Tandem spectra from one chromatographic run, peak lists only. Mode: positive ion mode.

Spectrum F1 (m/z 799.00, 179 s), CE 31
787.23   100
717.34   49
760.22   27
739.10   22
752.63   19
674.19   18
673.32   17
753.25   17
563.13   15
606.51   13

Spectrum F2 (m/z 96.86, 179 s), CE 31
69.16   100
79.06   66
55.12   63
57.21   9
67.10   7
68.16   6
56.13   5

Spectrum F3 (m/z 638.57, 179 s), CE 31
563.86   100
601.06   94
564.46   50
595.84   42
629.40   41
600.31   32
591.50   29
569.14   24
557.75   22
606.56   19

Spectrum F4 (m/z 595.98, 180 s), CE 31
564.10   100
587.17   42
582.68   35
534.89   29
563.31   23
245.08   21
557.93   13
217.07   11
488.59   10
416.17   8

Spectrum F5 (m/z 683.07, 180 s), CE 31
569.00   100
605.64   77
235.14   76
568.36   70
263.09   59
617.14   57
673.53   33
660.18   28
612.69   24
611.10   23

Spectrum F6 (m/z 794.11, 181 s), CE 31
782.96   100
712.59   100
782.12   99
750.05   75
768.04   47
748.56   44
674.35   43
691.25   38
706.91   36
755.72   36

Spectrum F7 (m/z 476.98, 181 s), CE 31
423.32   100
346.16   55
337.57   23
346.78   17
455.37   11
450.69   10
416.09   8
466.12   8
338.21   7
268.24   6

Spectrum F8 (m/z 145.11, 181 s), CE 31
85.08   100
127.02   51
86.07   6
103.10   6
99.17   3

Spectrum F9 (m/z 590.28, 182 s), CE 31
556.35   100
581.15   28
529.06   21
244.95   15
576.76   12
577.37   9
480.99   9
563.03   8
564.04   7
217.11   6

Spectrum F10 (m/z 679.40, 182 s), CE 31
564.16   100
613.72   86
235.17   67
263.00   52
600.72   47
655.74   31
601.54   24
609.26   23
543.05   21
558.11   20

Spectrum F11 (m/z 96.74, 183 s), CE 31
69.12   100
79.08   100
55.04   37
67.08   9
68.09   6

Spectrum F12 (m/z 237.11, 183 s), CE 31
195.04   100
220.07   24
178.04   21
196.07   9
219.37   4
221.14   3
209.23   3
179.08   2

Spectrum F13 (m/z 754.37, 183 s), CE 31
559.29   100
704.36   93
670.12   40
707.84   23
478.12   19
699.81   18
577.18   17
708.57   16
745.10   15
630.32   14

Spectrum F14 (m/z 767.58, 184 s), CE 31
755.30   100
644.88   85
756.16   82
570.57   48
520.97   46
687.39   41
674.20   40
736.38   38
681.62   31
663.53   30

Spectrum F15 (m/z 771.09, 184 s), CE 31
726.71   100
726.09   60
693.76   48
717.37   44
724.37   21
693.07   21
716.62   16
608.36   16
720.50   15
649.71   9

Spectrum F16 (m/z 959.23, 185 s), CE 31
920.36   100
919.64   63
945.65   57
664.12   57
944.13   54
878.61   53
915.47   51
874.86   50
933.74   49
888.40   46

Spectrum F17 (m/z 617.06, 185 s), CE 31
304.83   100
608.36   68
609.32   14
594.10   10
395.25   8
586.86   8
591.27   7
569.16   6
453.23   6
511.29   5

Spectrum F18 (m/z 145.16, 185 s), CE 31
85.10   100
127.02   48
86.08   6
103.08   4
99.13   3

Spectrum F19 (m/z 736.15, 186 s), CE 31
682.86   100
717.59   100
568.61   91
377.12   60
679.44   59
605.57   43
476.15   37
722.73   25
547.18   23
723.67   23

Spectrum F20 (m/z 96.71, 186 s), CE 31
79.09   100
69.08   80
55.13   29
68.04   15
66.90   7
80.06   6

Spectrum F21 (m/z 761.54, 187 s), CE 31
711.30   100
568.81   64
717.50   63
605.53   33
559.12   29
679.30   23
577.16   23
560.29   22
478.20   19
630.22   18

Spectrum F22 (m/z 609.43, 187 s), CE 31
568.68   100
599.38   38
577.14   24
595.16   19
559.50   19
600.21   12
478.16   9
426.80   9
578.41   9
532.24   9

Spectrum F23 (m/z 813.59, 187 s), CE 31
726.61   100
693.56   51
791.07   37
717.11   32
791.90   18
778.36   15
766.81   14
725.95   11
779.39   9
537.59   9

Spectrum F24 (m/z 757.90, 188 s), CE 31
707.87   100
564.06   43
713.11   30
559.19   29
712.51   27
600.72   22
577.19   22
478.21   19
744.48   18
674.58   17

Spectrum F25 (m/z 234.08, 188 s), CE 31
217.11   100

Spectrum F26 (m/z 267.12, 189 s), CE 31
225.07   100
249.07   27
208.08   25
250.02   19
226.06   5
207.09   5

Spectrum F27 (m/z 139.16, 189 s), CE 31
121.17   100
139.16   55
111.08   38
107.09   11
110.19   9
83.07   8
93.07   7
95.15   5
81.09   3
120.16   3

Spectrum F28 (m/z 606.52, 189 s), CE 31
564.01   100
594.86   27
595.80   24
577.18   22
591.22   16
492.11   14
559.17   12
534.68   11
591.92   11
562.90   11

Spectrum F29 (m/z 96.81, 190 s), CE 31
69.14   100
79.20   42
55.17   37
67.30   10
97.16   7
82.20   3

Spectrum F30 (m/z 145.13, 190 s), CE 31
85.11   100
127.03   51
86.15   6
103.08   5
99.12   3

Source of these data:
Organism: Rattus norvegicus
Mass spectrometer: Thermo Q Exactive Orbitrap
Run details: method: positive mode, reversed phase C18-PFP; material: brain tissue; chromatography: Reversed phase; ACE Excel 2 C18-PFP (100 x 2.1mm, 2um)
Title: Cocaine administration and withdrawal
